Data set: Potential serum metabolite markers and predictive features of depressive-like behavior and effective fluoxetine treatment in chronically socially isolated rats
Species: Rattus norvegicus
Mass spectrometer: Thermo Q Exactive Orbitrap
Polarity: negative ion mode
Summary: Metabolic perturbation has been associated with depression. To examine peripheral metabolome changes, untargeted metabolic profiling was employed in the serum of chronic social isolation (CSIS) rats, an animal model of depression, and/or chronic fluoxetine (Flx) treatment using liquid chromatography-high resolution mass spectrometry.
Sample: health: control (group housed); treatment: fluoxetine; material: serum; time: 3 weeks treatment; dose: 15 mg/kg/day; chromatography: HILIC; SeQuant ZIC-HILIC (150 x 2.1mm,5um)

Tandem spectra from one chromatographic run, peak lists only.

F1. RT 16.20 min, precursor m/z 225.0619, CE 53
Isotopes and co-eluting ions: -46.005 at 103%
peak_mz, INTENSITY
58.1249, 803
65.0864, 791
74.2577, 999
83.9030, 839
154.4852, 929
179.5202, 914

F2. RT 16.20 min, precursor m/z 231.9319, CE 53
peak_mz, INTENSITY
59.4452, 782
60.4793, 744
73.6236, 903
82.2867, 793
87.8666, 963
110.2122, 999

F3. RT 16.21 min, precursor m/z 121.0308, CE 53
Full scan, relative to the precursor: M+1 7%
peak_mz, INTENSITY
51.8759, 193
53.1813, 144
55.6166, 165
59.0507, 190
71.6745, 154
87.8437, 164
93.9317, 202
112.4927, 187
121.0312, 999

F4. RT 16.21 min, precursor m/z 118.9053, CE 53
peak_mz, INTENSITY
52.6446, 630
59.0370, 553
62.6967, 679
66.7797, 577
70.2354, 566
104.0906, 999
107.7063, 676
112.1473, 718

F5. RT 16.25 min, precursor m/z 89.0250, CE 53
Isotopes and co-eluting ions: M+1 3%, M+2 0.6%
peak_mz, INTENSITY
71.0140, 31
87.0094, 22
89.0252, 999

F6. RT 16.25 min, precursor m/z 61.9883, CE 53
peak_mz, INTENSITY
61.9883, 999

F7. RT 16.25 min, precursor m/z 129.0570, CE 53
peak_mz, INTENSITY
84.9437, 999
91.9758, 450
92.1174, 429
92.9371, 437

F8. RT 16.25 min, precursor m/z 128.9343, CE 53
peak_mz, INTENSITY
56.1101, 334
60.5342, 349
83.8324, 460
84.9437, 999

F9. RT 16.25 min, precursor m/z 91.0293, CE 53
peak_mz, INTENSITY
50.4067, 223
66.4744, 226
91.0298, 999

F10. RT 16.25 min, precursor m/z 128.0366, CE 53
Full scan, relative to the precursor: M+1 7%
peak_mz, INTENSITY
77.1594, 282
84.7088, 322
97.2807, 285
102.5046, 278
104.1378, 290
109.8339, 318
128.0368, 999

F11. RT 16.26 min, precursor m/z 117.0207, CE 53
peak_mz, INTENSITY
50.0775, 180
73.0296, 365
99.9271, 999
112.9037, 280

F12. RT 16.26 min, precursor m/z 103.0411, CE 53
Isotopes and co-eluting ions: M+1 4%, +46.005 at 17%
peak_mz, INTENSITY
54.2871, 931
55.8613, 984
57.2480, 976
60.8909, 925
62.6012, 897
67.2365, 889
68.5636, 999

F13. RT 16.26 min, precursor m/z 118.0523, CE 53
peak_mz, INTENSITY
53.2737, 697
59.8666, 715
68.3603, 790
72.0092, 954
74.0249, 999

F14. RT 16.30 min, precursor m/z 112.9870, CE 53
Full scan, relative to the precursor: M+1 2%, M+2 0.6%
peak_mz, INTENSITY
52.4425, 35
57.3650, 30
62.6290, 33
65.1013, 33
68.9958, 999

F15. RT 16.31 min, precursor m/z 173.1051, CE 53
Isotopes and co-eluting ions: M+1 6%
peak_mz, INTENSITY
52.0258, 57
91.9741, 96
128.1142, 99
131.0839, 999
154.9496, 106
168.1862, 67
173.1056, 107

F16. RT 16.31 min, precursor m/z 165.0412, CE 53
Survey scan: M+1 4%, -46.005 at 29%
peak_mz, INTENSITY
54.0482, 731
70.0076, 671
75.0090, 999
99.9519, 829

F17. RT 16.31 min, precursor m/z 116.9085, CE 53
peak_mz, INTENSITY
58.0728, 291
69.9509, 268
73.0297, 302
99.9266, 999

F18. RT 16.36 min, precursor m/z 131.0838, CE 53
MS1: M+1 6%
peak_mz, INTENSITY
55.9173, 94
85.0664, 221
91.9754, 141
131.0840, 999

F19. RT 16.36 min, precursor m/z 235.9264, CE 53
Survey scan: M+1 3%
peak_mz, INTENSITY
50.8015, 796
53.3012, 789
84.3067, 920
183.9469, 999

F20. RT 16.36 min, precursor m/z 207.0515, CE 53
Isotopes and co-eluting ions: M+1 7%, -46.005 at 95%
peak_mz, INTENSITY
62.2299, 910
150.3401, 999
165.0931, 997

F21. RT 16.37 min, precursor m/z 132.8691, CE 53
peak_mz, INTENSITY
57.0460, 228
99.0389, 281
132.8694, 999

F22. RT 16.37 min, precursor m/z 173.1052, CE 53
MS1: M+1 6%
peak_mz, INTENSITY
61.9882, 892
104.9903, 93
110.0382, 86
131.0840, 326
132.0874, 999

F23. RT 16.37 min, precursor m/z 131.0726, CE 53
peak_mz, INTENSITY
60.9439, 537
65.1461, 603
78.6120, 642
85.0667, 999
85.8509, 664
93.3103, 661

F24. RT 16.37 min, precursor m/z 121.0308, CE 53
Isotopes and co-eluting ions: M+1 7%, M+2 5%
peak_mz, INTENSITY
55.7017, 708
65.3682, 617
66.0349, 897
85.3877, 773
94.0302, 999

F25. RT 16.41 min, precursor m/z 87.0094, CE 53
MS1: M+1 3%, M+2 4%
peak_mz, INTENSITY
53.2910, 171
53.6990, 216
62.5026, 174
65.6904, 226
87.0096, 999

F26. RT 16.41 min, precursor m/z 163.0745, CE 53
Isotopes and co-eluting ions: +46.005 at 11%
peak_mz, INTENSITY
72.0345, 218
87.0540, 185
97.8771, 160
100.0577, 962
118.0815, 225
145.0509, 339
154.9365, 153
163.0749, 999

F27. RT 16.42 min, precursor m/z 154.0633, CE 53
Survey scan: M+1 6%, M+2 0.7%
peak_mz, INTENSITY
57.9755, 344
84.8734, 344
98.0607, 351
114.0575, 999

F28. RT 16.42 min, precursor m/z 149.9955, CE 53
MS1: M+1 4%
peak_mz, INTENSITY
60.0825, 455
116.3193, 567
128.4330, 671
149.9953, 999

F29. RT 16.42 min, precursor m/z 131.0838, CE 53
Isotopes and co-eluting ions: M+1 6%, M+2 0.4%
peak_mz, INTENSITY
62.9136, 934
62.9885, 991
63.0659, 999
66.8917, 910

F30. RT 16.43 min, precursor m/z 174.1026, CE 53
peak_mz, INTENSITY
61.9882, 72
131.0840, 391
132.0878, 999
157.0822, 37

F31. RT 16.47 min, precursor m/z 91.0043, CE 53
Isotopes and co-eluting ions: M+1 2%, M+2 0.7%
peak_mz, INTENSITY
50.2422, 850
53.8161, 999
61.6427, 969
81.4755, 913

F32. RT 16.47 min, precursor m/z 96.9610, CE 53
peak_mz, INTENSITY
62.9645, 25
73.0639, 31
78.9592, 101
79.9576, 303
91.9756, 50
96.9610, 999

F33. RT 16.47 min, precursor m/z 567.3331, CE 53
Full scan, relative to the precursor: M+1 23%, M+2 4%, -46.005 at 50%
peak_mz, INTENSITY
77.9132, 146
81.9758, 149
131.0841, 999
173.1056, 506
521.3253, 357

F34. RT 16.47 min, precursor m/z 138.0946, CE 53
peak_mz, INTENSITY
52.9547, 115
64.9620, 88
91.9743, 267
138.0946, 999

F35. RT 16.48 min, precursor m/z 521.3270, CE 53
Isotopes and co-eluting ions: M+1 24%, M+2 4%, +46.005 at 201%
peak_mz, INTENSITY
54.9044, 51
74.0043, 43
91.9735, 61
131.0838, 999
173.1047, 285
173.9065, 49
296.0536, 52
321.1854, 61
347.2161, 220

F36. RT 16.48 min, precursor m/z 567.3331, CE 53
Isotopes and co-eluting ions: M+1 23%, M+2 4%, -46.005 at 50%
peak_mz, INTENSITY
66.0472, 641
102.0428, 907
162.0338, 999
162.8228, 910

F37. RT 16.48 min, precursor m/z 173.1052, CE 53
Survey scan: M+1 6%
peak_mz, INTENSITY
51.9098, 54
64.9283, 50
118.9676, 130
132.0876, 219
133.0885, 999
141.0464, 68
146.9624, 114
166.1804, 61

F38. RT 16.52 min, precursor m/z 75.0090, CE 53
peak_mz, INTENSITY
70.8823, 53
75.0090, 999

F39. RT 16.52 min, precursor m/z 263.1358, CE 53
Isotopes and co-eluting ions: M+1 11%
peak_mz, INTENSITY
51.9888, 429
131.0841, 861
154.8120, 458
164.8960, 516
173.1050, 999

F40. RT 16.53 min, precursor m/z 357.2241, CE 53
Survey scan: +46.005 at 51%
peak_mz, INTENSITY
50.9621, 913
62.4843, 793
72.1522, 941
85.6623, 868
88.6708, 999
104.1623, 992
107.3924, 923
194.4156, 969
305.3675, 984
